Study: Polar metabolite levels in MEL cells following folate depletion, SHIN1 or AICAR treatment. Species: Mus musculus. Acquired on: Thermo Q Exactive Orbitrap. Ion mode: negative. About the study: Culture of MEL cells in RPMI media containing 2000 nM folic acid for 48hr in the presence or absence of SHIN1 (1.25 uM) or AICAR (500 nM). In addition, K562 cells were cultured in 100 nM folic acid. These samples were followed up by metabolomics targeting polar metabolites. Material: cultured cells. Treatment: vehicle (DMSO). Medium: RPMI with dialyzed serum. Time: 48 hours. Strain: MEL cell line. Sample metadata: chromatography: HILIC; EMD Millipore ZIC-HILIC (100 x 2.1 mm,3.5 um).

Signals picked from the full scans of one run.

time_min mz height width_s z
4.31 72.993 1.4e6 10 -
4.31 330.046 1.1e6 23 1
4.34 89.024 6.7e6 10 -
4.36 154.998 4.8e6 27 -
4.36 141.067 2.5e6 17 1
4.41 76.012 3.8e6 7 -
4.41 142.998 2.7e6 10 -
4.43 153.991 1.8e6 24 -
4.43 77.013 1.3e6 28 -
4.46 130.998 4.1e6 16 1
4.46 219.014 3.5e6 23 1
4.46 277.020 1.3e6 30 -
4.48 76.012 4.2e6 7 -
4.48 142.998 3.0e6 13 1
4.50 89.024 1.9e7 10 -
4.50 215.067 4.4e6 17 1
4.50 99.009 1.6e6 14 -
4.50 157.014 9.6e5 16 1
4.53 75.009 1.6e8 11 1
4.53 103.003 1.0e8 23 1
4.53 409.026 1.3e6 16 1
4.55 74.001 1.4e6 10 -
4.58 76.012 3.9e6 11 -
4.60 89.024 3.9e7 6 -
4.60 251.040 1.1e6 17 -
4.62 74.001 2.9e6 4 -
4.65 99.009 2.5e6 9 -
4.67 75.009 1.1e8 6 -
4.69 72.993 1.4e7 10 1
4.69 133.014 1.4e7 16 1
4.69 379.015 9.4e6 13 1
4.69 275.021 3.6e6 17 1
4.69 74.001 3.1e6 7 -
4.69 291.052 1.1e6 21 1
4.72 89.024 7.9e7 6 1
4.72 189.004 2.5e7 16 1
4.72 363.037 2.1e7 21 1
4.72 71.014 1.0e7 9 1
4.72 161.009 7.6e6 17 1
4.72 411.041 5.8e6 18 1
4.72 186.040 3.2e6 17 1
4.72 110.975 3.0e6 11 -
4.72 300.987 1.1e6 10 1
4.72 274.025 9.9e5 17 -
4.74 117.019 7.3e7 20 1
4.74 465.049 4.1e6 27 1
4.74 129.019 3.6e6 14 -
4.74 118.022 3.3e6 13 -
4.74 243.012 1.0e6 36 -
4.77 89.024 7.4e7 16 1
4.77 149.045 1.5e7 21 1
4.77 362.041 5.1e6 21 -
4.77 142.014 2.1e6 10 1
4.79 221.030 5.3e7 21 1
4.79 451.053 2.9e7 19 1
4.79 443.067 2.5e7 21 1
4.79 135.030 6.8e6 23 1
4.79 450.057 6.7e6 19 -
4.79 115.003 5.1e6 10 1
4.79 99.009 3.7e6 13 1
4.79 218.103 1.1e6 26 -
4.81 72.993 7.5e6 9 -
4.81 335.062 2.7e6 29 1
4.81 190.035 2.2e6 29 1
4.81 564.089 1.0e6 20 -
4.84 250.056 2.5e6 34 1
4.86 101.024 3.2e6 16 1
4.88 261.042 5.4e6 31 1
4.88 565.086 4.3e6 20 1
4.88 480.080 2.4e6 17 1
4.88 421.043 1.2e6 23 -
4.88 260.046 1.1e6 20 1
4.91 174.099 8.9e6 16 -
4.91 137.035 2.0e6 17 1
4.91 173.009 1.9e6 31 1
4.91 164.071 9.8e5 16 -
4.95 142.014 2.1e6 17 -
5.07 94.980 6.0e6 43 -
5.07 105.019 4.5e6 46 1
5.19 128.035 1.8e6 87 -
5.31 316.067 3.9e6 46 1
5.31 334.078 1.5e6 39 -
5.31 202.035 1.2e6 47 -
5.41 94.980 5.5e6 11 -
5.41 171.077 4.1e6 16 1
5.41 146.046 1.3e6 63 -
5.43 147.030 6.9e6 16 1
5.43 289.037 1.8e6 16 1
5.46 129.019 3.7e6 30 -
5.46 127.051 3.4e6 14 1
5.46 109.040 2.4e6 14 1
5.46 319.047 1.5e6 14 1
5.51 89.024 7.6e6 9 -
5.53 130.087 8.6e6 19 -
5.53 137.104 6.4e6 19 -
5.55 182.057 1.2e6 16 1
5.65 128.035 1.5e6 30 -
5.75 89.024 9.3e6 9 -
5.96 156.030 9.3e5 64 -
6.08 89.024 8.9e6 12 -
6.16 177.040 1.2e6 86 1
6.16 112.988 1.1e6 12 -
6.18 392.047 2.9e6 33 1
6.20 191.019 5.4e6 53 -
6.20 147.030 1.7e6 39 -
6.20 363.037 1.3e6 32 1
6.20 115.003 9.4e5 19 -
6.23 111.008 1.7e6 32 1
6.25 99.009 1.4e6 39 1
6.25 112.988 1.1e6 17 1
6.28 129.019 8.4e6 36 1
6.28 200.020 4.8e6 55 -
6.28 190.035 1.6e6 32 -
6.28 142.998 1.5e6 16 1
6.28 347.025 1.4e6 24 1
6.35 142.998 1.5e6 13 -
6.37 254.015 4.0e6 67 1
6.37 355.051 3.3e6 42 1
6.37 201.088 2.7e6 16 1
6.44 163.025 1.1e7 70 -
6.47 335.042 1.0e6 64 1
6.49 89.024 1.1e7 7 1
6.49 187.042 4.6e6 32 1
6.49 261.042 2.9e6 42 -
6.49 289.037 1.4e6 6 -
6.49 186.045 1.2e6 32 1
6.59 89.024 9.7e6 15 -
7.23 269.077 8.7e6 11 1
7.23 307.067 1.1e6 16 1
7.27 159.029 2.2e7 9 1
7.27 128.035 1.6e7 9 1
7.27 127.003 1.6e7 7 1
7.27 173.009 5.8e6 27 1
7.27 187.015 2.3e6 7 -
7.27 122.085 2.1e6 16 -
7.27 185.009 2.0e6 9 -
7.27 99.008 1.9e6 7 -
7.27 250.056 1.4e6 11 -
7.31 187.024 3.7e8 11 1
7.31 159.010 5.1e7 9 1
7.31 154.998 4.5e7 11 1
7.31 169.014 2.3e7 11 1
7.31 158.014 1.2e7 7 1
7.31 375.056 9.7e6 9 1
7.31 89.024 6.7e6 11 1
7.31 363.056 4.5e6 11 1
7.31 186.017 4.3e6 11 -
7.31 111.008 3.6e6 11 1
7.31 157.014 2.9e6 9 -
7.31 223.045 2.8e6 11 -
7.31 203.019 2.6e6 11 -
7.31 147.030 2.5e6 14 -
7.31 143.035 1.8e6 11 -
7.31 307.047 1.8e6 9 -
7.31 141.019 1.6e6 9 -
7.31 207.051 1.5e6 9 -
7.31 88.004 1.5e6 14 -
7.31 98.001 1.5e6 9 -
7.31 124.988 1.4e6 11 -
7.31 101.024 1.4e6 14 -
7.31 83.014 1.3e6 9 -
7.31 146.009 1.3e6 9 -
7.31 397.038 1.3e6 9 -
7.31 132.030 1.2e6 9 -
7.31 148.985 1.1e6 11 -
7.31 275.040 1.1e6 11 -
7.31 260.021 1.0e6 7 -
7.31 399.078 1.0e6 9 -
7.35 175.024 7.1e7 9 1
7.35 142.998 1.2e7 14 1
7.35 304.067 2.9e6 11 1
7.35 176.020 2.4e6 14 -
7.35 174.017 1.6e6 11 -
7.35 351.057 1.1e6 9 -
7.35 352.052 9.7e5 11 -
7.39 161.009 6.8e6 11 1
7.39 104.035 2.2e6 9 -
7.39 337.041 1.6e6 11 -
7.39 233.030 1.4e6 94 1
7.39 103.003 1.4e6 39 -
7.39 329.062 9.4e5 11 1
7.42 115.003 3.1e7 9 1
7.42 114.056 1.1e7 14 1
7.42 130.998 1.8e6 11 -
7.42 120.070 1.6e6 14 -
7.42 375.038 1.5e6 9 -
7.46 191.019 2.6e7 11 1
7.46 129.019 1.4e7 14 1
7.46 228.998 3.9e6 11 1
7.46 391.032 3.7e6 9 1
7.46 383.046 2.0e6 11 1
7.46 390.036 9.5e5 9 -
7.50 105.019 7.1e6 7 -
7.50 245.077 2.3e6 16 1
7.54 145.014 4.0e6 18 1
7.54 305.032 3.3e6 11 1
7.54 205.035 3.0e6 11 1
7.54 247.045 9.5e5 14 -
7.58 174.040 1.9e6 16 1
7.58 261.061 1.9e6 18 -
